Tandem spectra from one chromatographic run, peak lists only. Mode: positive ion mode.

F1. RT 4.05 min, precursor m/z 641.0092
126.0901 17
184.0708 17
207.0966 18
213.1265 23
235.1024 20
279.1729 27
289.1384 29
296.0868 18
347.1869 18
373.1996 15
406.0194 16
449.1684 16
510.2248 35
546.2158 46
602.0297 100
622.0291 43
623.0466 23
641.0187 15

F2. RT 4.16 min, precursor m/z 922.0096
209.0766 4
219.1410 4
263.1041 4
282.1879 5
303.1178 16
310.1723 4
329.1404 4
389.1952 6
394.1254 7
501.2405 5
523.0958 5
622.0266 10
643.9915 7
739.2076 4
804.4647 5
851.0812 5
897.4005 4
922.0118 100

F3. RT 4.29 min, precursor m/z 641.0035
140.0798 21
199.1081 20
201.1473 20
204.0713 26
211.1409 22
290.9780 22
317.2140 20
321.1533 20
331.2101 31
389.1639 25
390.1869 24
423.1586 29
457.9419 20
601.2480 20
602.0277 100
603.0307 26
622.0403 20
641.0101 56

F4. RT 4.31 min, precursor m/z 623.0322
125.9911 5
269.9354 5
287.9464 5
289.9420 9
331.9530 14
351.9582 9
353.9544 5
393.9695 24
413.9758 16
415.9717 14
455.9878 21
457.9817 6
475.9922 23
477.9890 39
540.0056 100
541.0086 13
558.0163 35
623.0311 91

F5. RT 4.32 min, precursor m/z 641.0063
140.0696 11
151.1158 9
205.0926 9
208.0619 9
218.1610 9
245.0705 10
303.1190 10
321.1277 10
323.0998 11
365.1524 11
450.1454 9
455.9838 16
521.1655 9
602.0234 100
603.0227 11
604.2625 9
622.0390 9
641.0120 23

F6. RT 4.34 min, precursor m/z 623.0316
289.9437 5
331.9542 10
351.9586 8
353.9551 4
393.9696 23
413.9758 12
415.9709 15
455.9861 20
457.9817 7
475.9954 20
477.9888 35
478.9889 4
540.0060 98
541.0090 11
558.0173 32
623.0319 100

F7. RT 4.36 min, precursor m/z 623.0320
289.9426 7
291.9370 5
331.9533 13
351.9576 9
373.9641 5
393.9696 25
395.9677 6
413.9752 14
415.9714 15
455.9877 21
457.9810 7
475.9928 20
477.9889 42
478.9879 6
540.0060 100
541.0084 11
558.0162 34
623.0333 98

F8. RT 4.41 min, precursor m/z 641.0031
123.1258 16
157.0962 14
186.1229 11
189.0817 10
195.1163 13
233.0576 11
246.0849 12
279.1606 17
303.1441 11
326.0313 12
396.2397 15
414.8927 12
445.0901 12
448.2642 12
602.0234 100
603.0480 11
623.0357 11
639.0085 13

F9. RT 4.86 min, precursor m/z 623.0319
289.9416 8
329.9578 4
331.9534 10
351.9582 8
353.9543 5
373.9624 5
393.9700 22
413.9769 13
415.9719 13
455.9868 20
457.9814 7
475.9936 22
477.9887 37
478.9887 4
540.0054 100
541.0077 12
558.0177 31
623.0316 91

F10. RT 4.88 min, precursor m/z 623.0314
287.9462 5
289.9426 6
331.9525 10
351.9607 8
353.9560 5
393.9698 21
395.9653 5
413.9742 13
415.9714 13
455.9868 19
457.9818 6
475.9926 22
477.9896 38
540.0055 97
541.0078 12
558.0166 33
559.0171 4
623.0322 100

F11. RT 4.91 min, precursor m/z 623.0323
289.9423 5
331.9529 9
351.9598 9
353.9560 6
393.9711 19
395.9652 5
413.9753 14
415.9712 14
455.9866 20
457.9846 7
475.9932 18
477.9880 34
478.9900 5
540.0056 100
541.0087 11
558.0151 32
559.0187 5
623.0321 96

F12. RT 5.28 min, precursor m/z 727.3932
189.0437 11
199.0630 8
211.0681 10
217.0728 19
229.0728 52
231.0912 14
233.0673 17
245.0702 12
247.0850 100
253.0777 11
255.0871 13
257.0684 13
257.1041 8
259.0850 24
271.0844 12
273.1018 34
275.0793 9
283.0847 21

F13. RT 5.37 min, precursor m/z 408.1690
121.0277 22
149.0590 100
150.0632 9
167.0697 10
195.0999 6
217.0818 9
241.0384 7
259.0482 47
260.0525 5
269.0689 4
279.0905 4
287.0793 19
297.0988 12
315.1104 50
316.1133 6

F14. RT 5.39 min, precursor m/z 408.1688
98.9853 5
121.0260 16
149.0602 100
150.0650 19
151.0619 6
152.1059 5
167.0712 10
195.1022 16
217.0817 33
241.0440 8
259.0460 42
277.0606 5
283.0907 7
287.0753 18
295.0839 7
297.1005 5
315.1148 38
379.2018 5

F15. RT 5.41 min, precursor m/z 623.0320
289.9438 5
331.9540 10
351.9595 6
353.9528 5
393.9703 21
413.9762 14
415.9716 12
455.9860 18
457.9830 6
475.9931 19
477.9883 36
540.0059 98
541.0103 10
558.0179 30
559.0148 4
623.0323 100

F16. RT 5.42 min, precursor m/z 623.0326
289.9431 7
329.9570 4
331.9533 11
351.9600 9
353.9522 5
393.9689 23
413.9754 17
415.9722 15
455.9862 19
457.9848 6
475.9922 22
477.9886 38
478.9875 4
540.0056 100
541.0089 11
558.0168 29
559.0176 4
623.0320 87

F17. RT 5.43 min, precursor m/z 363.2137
115.0769 4
148.0419 4
163.1181 4
184.1221 3
185.9926 4
193.1216 4
203.0120 4
238.2265 5
239.9964 3
243.0505 5
249.1098 6
259.0491 4
283.1622 4
331.1814 13
332.1919 4
336.2286 3
347.1455 4
363.2130 100

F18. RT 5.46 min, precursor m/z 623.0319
287.9463 6
289.9413 8
291.9356 4
331.9534 10
351.9594 10
353.9564 5
373.9637 5
393.9699 22
413.9746 14
415.9731 16
455.9875 21
457.9821 8
475.9911 23
477.9879 39
540.0059 100
541.0073 11
558.0164 35
623.0314 93

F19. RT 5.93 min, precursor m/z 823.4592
128.0689 10
184.0734 8
199.1416 6
219.2125 7
220.1062 6
257.1140 100
258.1114 9
266.1450 10
335.1884 10
341.2183 9
342.1990 20
369.2080 15
370.1963 80
371.2005 12
455.2469 45
456.2585 10
766.0883 7
821.4495 6

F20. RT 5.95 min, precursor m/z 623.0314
269.9368 4
287.9465 5
289.9433 4
291.9388 4
331.9529 11
351.9601 8
393.9695 23
395.9654 5
413.9771 13
415.9727 17
455.9872 21
457.9841 5
475.9930 21
477.9888 36
540.0063 97
541.0097 14
558.0175 33
623.0325 100

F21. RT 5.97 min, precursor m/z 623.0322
287.9456 5
289.9441 8
329.9562 5
331.9521 12
351.9601 8
353.9542 7
393.9691 21
413.9747 14
415.9722 14
455.9864 20
457.9830 6
475.9945 24
477.9889 38
478.9884 5
540.0060 100
541.0095 14
558.0183 31
623.0317 99

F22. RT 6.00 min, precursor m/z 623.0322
289.9417 8
331.9534 10
351.9604 8
353.9569 5
373.9640 5
393.9691 20
395.9644 5
413.9758 14
415.9730 15
455.9866 22
457.9846 5
475.9933 22
477.9884 39
478.9833 5
540.0068 98
541.0091 11
558.0162 34
623.0327 100

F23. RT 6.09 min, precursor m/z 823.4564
147.0740 8
184.0714 16
256.1351 9
257.1137 100
258.1083 18
259.1312 9
266.1568 12
284.1604 16
289.1656 8
342.2039 15
352.1904 9
369.2135 22
370.2003 79
371.2017 16
415.1384 9
455.2542 46
502.2942 7
515.3193 9

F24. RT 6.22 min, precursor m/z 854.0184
256.1290 24
296.1950 45
355.1960 67
356.1971 12
381.2479 53
440.2499 99
441.2509 27
442.2623 20
509.3065 21
568.3097 11
612.4067 100
613.4097 54
653.3624 62
654.3639 18
666.4161 11
724.4014 27
809.4513 30
810.4525 21

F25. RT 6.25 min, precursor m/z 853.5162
184.0711 24
256.1274 33
296.1980 32
355.1915 74
356.2018 18
381.2465 57
440.2510 91
441.2492 21
442.2661 22
509.3023 35
568.3027 20
612.4070 100
613.4146 41
653.3660 68
654.3779 15
655.3689 19
724.4105 22
809.4507 44

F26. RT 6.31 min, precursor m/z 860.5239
184.0734 15
256.1286 22
296.1960 22
355.1980 57
356.2003 12
381.2498 40
440.2500 100
441.2505 25
442.2653 33
509.3059 17
568.3077 27
612.4077 92
613.4116 34
667.3787 70
668.3838 23
738.4149 22
823.4660 20
824.4764 13

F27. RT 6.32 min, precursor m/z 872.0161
232.1640 15
256.1328 23
296.1963 33
355.1966 43
356.1992 10
381.2488 11
440.2500 78
441.2521 19
531.2846 11
568.3066 17
612.4026 12
634.3904 100
635.3906 35
648.4206 11
667.3759 63
668.3903 18
738.4129 18
823.4762 14

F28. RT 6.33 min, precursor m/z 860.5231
184.0724 24
256.1268 34
296.1982 34
355.1963 58
381.2490 39
440.2497 100
441.2534 29
442.2639 24
509.3072 23
568.3152 19
612.4058 37
626.4208 78
627.4300 25
653.3616 49
654.3651 18
667.3799 22
724.4001 19
809.4539 21

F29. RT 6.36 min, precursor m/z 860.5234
256.1286 40
296.1974 36
355.1961 67
356.2030 13
381.2483 51
440.2485 100
441.2517 22
442.2617 21
454.2693 16
509.3125 23
568.3077 13
612.4081 16
626.4240 96
627.4267 34
653.3608 61
654.3699 18
724.4015 23
809.4496 30

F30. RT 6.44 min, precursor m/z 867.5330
256.1293 30
296.1948 29
355.1964 70
381.2478 58
440.2493 100
441.2551 27
442.2633 27
454.2642 35
509.3068 27
568.3074 19
612.4099 23
626.4237 100
627.4282 29
667.3777 70
668.3803 23
669.3891 18
738.4164 19
823.4684 26

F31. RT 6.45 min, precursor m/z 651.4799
166.0960 10
177.1239 79
178.1278 9
195.0985 13
195.1353 16
207.0988 7
221.1136 4
319.2222 11
337.2339 100
338.2365 23

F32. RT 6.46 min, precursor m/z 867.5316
184.0737 41
256.1301 35
296.1971 29
355.1956 67
381.2477 46
382.2519 21
440.2490 100
441.2512 26
442.2647 38
454.2682 31
568.3076 24
612.4044 37
626.4231 59
627.4214 29
667.3760 61
668.3853 23
738.4136 20
823.4629 24

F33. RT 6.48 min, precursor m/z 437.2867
95.0848 8
98.9849 6
109.0989 5
119.0842 6
121.1015 12
140.0670 13
147.1209 6
159.1170 10
176.0592 5
217.0761 8
245.2227 6
247.0830 8
247.2586 5
279.2317 11
291.2292 7
353.2038 8
418.3421 6
437.2874 100

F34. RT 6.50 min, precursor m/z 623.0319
211.1432 5
269.9384 6
289.9425 8
331.9533 10
351.9608 8
393.9699 20
395.9674 6
413.9740 13
415.9717 14
455.9866 19
457.9814 7
475.9924 21
477.9885 39
478.9887 5
540.0051 100
541.0079 12
558.0164 32
623.0324 91

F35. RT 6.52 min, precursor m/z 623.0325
269.9362 5
289.9418 5
291.9386 5
331.9526 11
333.9466 4
351.9588 9
393.9704 22
413.9754 14
415.9712 13
455.9863 20
457.9832 7
475.9939 21
477.9894 35
478.9843 4
540.0060 100
541.0091 10
558.0181 32
623.0339 98

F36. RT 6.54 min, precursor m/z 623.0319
269.9362 4
287.9443 5
289.9422 8
331.9537 10
351.9586 8
393.9713 22
395.9630 5
413.9772 14
415.9713 11
455.9886 20
457.9845 6
475.9949 23
477.9883 39
478.9895 6
540.0072 98
541.0097 12
558.0156 36
623.0322 100

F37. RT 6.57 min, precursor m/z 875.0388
184.0723 16
256.1273 27
296.1966 32
355.1977 71
381.2465 25
442.2650 14
454.2659 100
455.2701 42
509.3059 13
582.3179 13
626.4246 69
627.4318 20
666.4168 14
681.3921 44
682.3943 20
752.4334 13
837.4858 17
838.4928 14

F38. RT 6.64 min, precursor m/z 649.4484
140.1517 6
162.9944 7
169.1251 8
178.0102 11
195.1066 7
199.9872 6
216.1045 7
227.1309 6
288.9546 6
301.2012 6
313.3026 8
317.2103 9
332.1009 7
335.2277 9
467.3062 7
467.3803 6
647.4537 6
649.4544 100

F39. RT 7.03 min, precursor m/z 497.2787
184.0772 2
187.1479 2
191.1740 2
211.1598 2
257.1815 2
299.1448 2
352.3980 3
385.1518 6
386.1516 3
421.3110 2
441.2157 36
441.6726 2
442.2157 9
443.2288 2
463.2790 8
464.3013 2
495.5508 4
497.2744 100

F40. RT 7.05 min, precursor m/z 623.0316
289.9435 7
291.9371 4
329.9597 4
331.9541 10
333.9491 5
351.9596 10
353.9545 5
393.9688 19
413.9778 11
415.9724 14
455.9876 16
457.9802 7
475.9932 17
477.9890 35
540.0051 99
541.0080 9
558.0184 31
623.0331 100

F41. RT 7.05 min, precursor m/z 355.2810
296.3304 34
297.3330 6
338.3746 100
339.3800 12
355.2809 34

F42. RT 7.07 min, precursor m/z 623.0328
289.9433 6
331.9514 12
333.9507 5
351.9590 7
373.9622 6
393.9701 22
395.9636 5
413.9765 13
415.9724 16
455.9862 22
457.9858 6
475.9923 21
477.9890 41
478.9861 7
540.0058 100
541.0099 11
558.0171 31
623.0336 93

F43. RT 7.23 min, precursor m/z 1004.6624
157.1334 2
206.0385 2
251.1215 2
265.0987 2
309.0814 2
326.2556 3
327.1250 2
327.1967 3
457.2054 2
489.3127 2
758.5146 6
759.5346 2
944.6357 4
944.6908 3
945.6461 2
953.6344 2
1002.6680 3
1004.6643 100

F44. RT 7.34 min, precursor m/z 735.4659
184.0724 100
185.0746 15
207.0996 14
263.1261 8
333.2027 10
335.1488 10
335.2163 8
391.2435 8
447.2331 11
463.2681 17
464.2647 8
487.2679 26
488.2727 10
501.2845 12
575.3613 13
613.3687 12
647.3768 24
648.3757 9

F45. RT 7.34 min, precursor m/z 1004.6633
107.0833 1
189.1377 2
204.0799 2
215.1835 2
234.2261 1
268.2091 1
299.1729 1
308.2090 1
327.0474 1
632.4364 1
644.0153 2
753.6350 1
758.5132 8
759.5244 3
760.5170 2
817.4556 1
945.6578 3
1004.6656 100

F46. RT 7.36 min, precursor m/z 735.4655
184.0726 100
185.0786 10
223.1298 8
253.1041 6
263.1268 14
333.2012 6
335.1468 8
335.2150 9
391.2405 8
405.2262 8
407.2360 12
423.2338 14
435.2342 7
447.2329 14
487.2643 11
573.3412 8
575.3600 16
647.3829 6

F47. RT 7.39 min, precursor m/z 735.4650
184.0730 100
185.0764 10
263.1245 10
335.1441 14
435.2321 10
445.2538 12
447.2357 51
448.2380 14
451.3159 53
452.3198 32
453.3253 13
461.2497 14
463.2648 12
487.2661 24
573.3456 13
575.3585 19
607.3440 20
647.3761 16

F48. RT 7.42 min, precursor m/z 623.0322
289.9431 5
331.9529 10
333.9498 4
351.9619 7
353.9502 4
393.9697 19
395.9665 4
413.9761 14
415.9747 14
455.9872 18
457.9879 7
475.9915 21
477.9897 39
478.9879 5
540.0054 95
541.0084 10
558.0170 31
623.0323 100

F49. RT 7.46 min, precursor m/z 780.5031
119.0824 8
121.1001 10
146.9819 14
149.0939 8
153.1283 7
171.0683 12
184.0730 100
192.1425 8
313.2814 15
321.1318 8
467.3694 9
479.3772 15
480.3858 7
494.3902 7
557.3258 8
575.5051 7
603.4683 7
639.4596 8

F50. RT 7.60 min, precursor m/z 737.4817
109.0996 12
184.0723 62
263.1243 20
319.2181 15
337.2401 14
405.2238 13
407.2337 14
445.2543 25
447.2320 100
448.2382 24
461.2516 32
519.2598 13
559.3602 20
573.3336 24
575.3980 12
577.3694 27
607.3442 32
737.4825 26

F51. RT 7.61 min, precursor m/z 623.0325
289.9422 8
331.9533 11
333.9491 5
351.9598 9
353.9562 6
373.9628 5
393.9710 25
413.9764 14
415.9717 16
455.9854 17
457.9828 6
475.9914 21
477.9887 42
478.9821 6
540.0065 100
541.0066 13
558.0166 30
623.0334 79

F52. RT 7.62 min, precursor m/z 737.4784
109.1028 11
184.0721 100
195.1025 17
207.1003 23
263.1292 16
297.1694 11
319.2265 16
406.2296 12
446.2570 16
447.2327 42
461.2541 13
559.3712 13
573.3259 12
575.3787 12
577.3576 17
735.4717 11
735.5135 13
737.4731 19

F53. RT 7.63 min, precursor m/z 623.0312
289.9456 6
291.9411 5
329.9591 6
331.9543 13
351.9617 9
353.9529 6
393.9716 23
413.9774 15
415.9734 13
455.9861 19
457.9873 6
475.9934 25
477.9901 41
478.9890 6
540.0073 100
541.0098 9
558.0172 29
623.0344 89

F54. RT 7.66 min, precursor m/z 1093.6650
461.2446 4
587.3456 5
589.3364 5
615.3519 5
739.4402 6
773.4444 5
845.4667 5
931.5775 5
932.5877 4
933.5569 24
934.5560 13
947.5707 11
948.5764 5
1005.5807 7
1006.5809 5
1059.6530 7
1091.6575 5
1093.6675 100

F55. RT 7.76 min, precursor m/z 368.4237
124.9971 1
142.1593 1
168.0821 1
184.0725 4
198.2114 1
200.2373 11
201.2413 2
208.2030 2
219.1165 1
228.2676 1
257.2964 2
270.3101 1
282.1894 1
284.3326 2
321.2329 2
352.3813 1
366.4102 1
368.4240 100

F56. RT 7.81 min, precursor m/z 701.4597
184.0719 100
211.0564 28
247.1285 47
303.1556 32
317.2069 26
333.2027 35
335.2180 35
391.2430 32
445.2520 27
463.2685 47
487.2676 57
488.2684 26
503.2994 39
527.2946 57
567.3347 47
595.3557 28
613.3730 70
655.4216 38

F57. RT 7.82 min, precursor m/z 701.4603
184.0730 100
185.0767 8
263.1233 8
303.1578 10
335.1510 13
405.2262 11
407.2360 10
423.2358 8
435.2334 16
463.2632 28
475.2670 11
486.3007 8
487.2666 15
503.2841 8
527.2985 13
557.3616 11
613.3745 14
655.4094 9

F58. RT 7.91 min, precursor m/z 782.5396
184.0730 100
185.0414 9
201.0373 36
202.0443 9
203.0511 29
312.1181 10
313.1264 12
320.2549 25
330.1511 8
390.2970 19
391.2997 6
404.3103 15
554.3289 15
582.3618 10
583.3677 12
612.3698 11
764.5321 7
782.5416 36

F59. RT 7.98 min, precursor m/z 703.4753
184.0727 58
209.1147 34
211.0566 27
223.1309 52
247.1268 36
303.1547 42
317.2061 32
335.2187 48
351.1756 45
391.2442 42
463.2657 63
475.2675 26
486.2939 46
503.2946 33
527.2936 71
597.3802 54
615.3850 100
616.3844 39

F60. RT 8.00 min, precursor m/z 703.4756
184.0734 100
207.0983 24
211.0565 35
223.1289 33
311.1453 25
335.2177 48
375.1772 20
391.2449 37
433.2503 26
445.2550 29
446.2625 37
463.2660 70
464.2679 23
487.2679 65
502.3589 23
527.2985 28
597.3755 37
615.3884 75

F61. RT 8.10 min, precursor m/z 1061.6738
181.0448 16
333.1997 14
405.2256 15
531.3209 15
571.3472 20
615.3837 15
683.4495 15
727.4426 16
739.4685 15
755.4720 21
813.4743 14
843.5678 21
941.6104 15
973.5920 61
974.5877 21
975.6014 14
1059.6597 35
1061.6738 100

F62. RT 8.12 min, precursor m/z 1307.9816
451.3165 100
452.3203 31
453.3248 4
469.3269 20
470.3295 7
879.6460 5

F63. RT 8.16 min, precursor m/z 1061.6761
333.2020 11
389.2271 7
461.2515 7
589.3372 8
629.3657 12
643.3793 11
741.4501 8
755.4733 13
813.4808 15
814.4804 7
827.4880 10
901.5640 14
902.5663 10
933.5610 14
973.5900 59
974.5884 28
975.6062 8
1061.6760 100

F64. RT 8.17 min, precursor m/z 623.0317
269.9355 4
289.9419 6
331.9520 14
351.9586 8
353.9559 5
393.9704 19
413.9800 10
415.9718 13
455.9890 17
457.9830 5
475.9942 21
477.9897 36
540.0058 100
541.0074 11
558.0178 30
620.7069 16
623.0319 88

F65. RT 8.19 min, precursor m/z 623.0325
291.9357 5
331.9539 12
351.9579 7
353.9529 6
393.9698 22
395.9660 6
413.9774 17
415.9715 12
455.9863 16
457.9829 6
475.9958 21
477.9890 40
478.9746 5
540.0060 100
541.0102 11
558.0198 30
620.7050 23
623.0334 95

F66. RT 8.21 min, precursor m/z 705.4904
184.0727 62
211.0573 56
223.1303 48
267.1201 31
295.1519 26
311.1430 25
335.2169 21
351.1781 33
391.2458 20
445.2522 22
446.2607 30
463.2648 100
464.2678 32
475.2655 22
487.2671 68
575.3555 41
617.4011 94
618.4033 36

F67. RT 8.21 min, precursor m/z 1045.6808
629.3652 8
739.4650 9
741.4623 8
755.4719 11
773.4785 9
797.4814 11
811.5007 8
867.5610 8
883.5872 8
885.5706 18
886.5787 10
899.5876 8
917.5596 10
957.5909 40
958.6006 25
959.6037 8
1043.6639 9
1045.6832 100

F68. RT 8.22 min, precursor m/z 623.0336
269.9364 5
289.9416 8
331.9534 12
333.9478 5
351.9589 8
393.9699 20
413.9741 14
415.9731 13
455.9876 18
457.9798 5
475.9948 23
477.9893 38
478.9854 5
540.0057 100
541.0100 12
558.0162 32
620.7066 12
623.0320 89

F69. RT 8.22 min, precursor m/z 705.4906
184.0727 23
207.0991 30
211.0567 14
263.1243 32
335.1450 18
335.2195 16
423.2338 29
435.2333 19
463.2661 70
464.2681 14
487.2658 100
488.2693 25
557.3433 30
575.3547 53
576.3605 19
577.3710 25
617.4020 37
618.4066 14

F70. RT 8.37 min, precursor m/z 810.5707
185.0411 20
201.0361 83
202.0422 19
203.0515 55
312.1156 25
313.1275 28
330.1496 13
348.2865 70
349.2887 14
418.3265 49
432.3445 32
433.3442 13
582.3589 28
610.3936 31
611.3992 25
640.4041 30
664.4042 24
810.5699 100

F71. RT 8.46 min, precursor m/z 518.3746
249.0714 5
270.3114 6
305.1285 67
361.1920 100
362.1980 21
363.1877 4
403.2217 4
417.2538 32
418.2570 8
473.3149 16

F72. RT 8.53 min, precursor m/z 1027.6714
335.2185 24
445.2538 25
536.6147 100
537.6156 50
557.3403 23
589.3337 24
599.3660 22
629.3661 38
669.4017 26
681.4244 28
683.4335 28
739.4543 28
741.4633 29
755.4668 23
905.5706 22
939.5760 39
941.5961 41
1027.6733 86

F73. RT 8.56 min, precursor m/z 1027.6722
317.2103 40
335.2176 46
517.2810 37
557.3442 44
571.3496 44
613.3734 37
629.3679 52
643.3881 38
657.4003 37
669.4044 58
753.4685 41
821.5180 38
853.5109 39
905.5801 38
909.6053 37
939.5903 47
941.5994 52
1027.6742 100

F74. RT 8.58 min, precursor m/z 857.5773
265.1369 17
405.2264 14
417.2229 24
429.3722 100
430.3741 30
577.3432 15
589.3570 15
617.3679 35
618.3664 15
641.3662 50
642.3674 18
711.4478 17
712.4454 14
729.4576 37
730.4611 29
769.4823 39
770.4931 17
857.5816 24

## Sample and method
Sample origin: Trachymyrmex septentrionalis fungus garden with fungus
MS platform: maXis
Study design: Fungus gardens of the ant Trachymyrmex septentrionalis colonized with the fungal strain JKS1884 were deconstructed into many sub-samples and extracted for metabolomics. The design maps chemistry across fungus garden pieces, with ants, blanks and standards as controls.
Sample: method: C18 reverse phase, ESI positive, maXis Q-TOF; extract: dichloromethane-methanol 2:1; strain: JKS1884; material: fungus garden
Study: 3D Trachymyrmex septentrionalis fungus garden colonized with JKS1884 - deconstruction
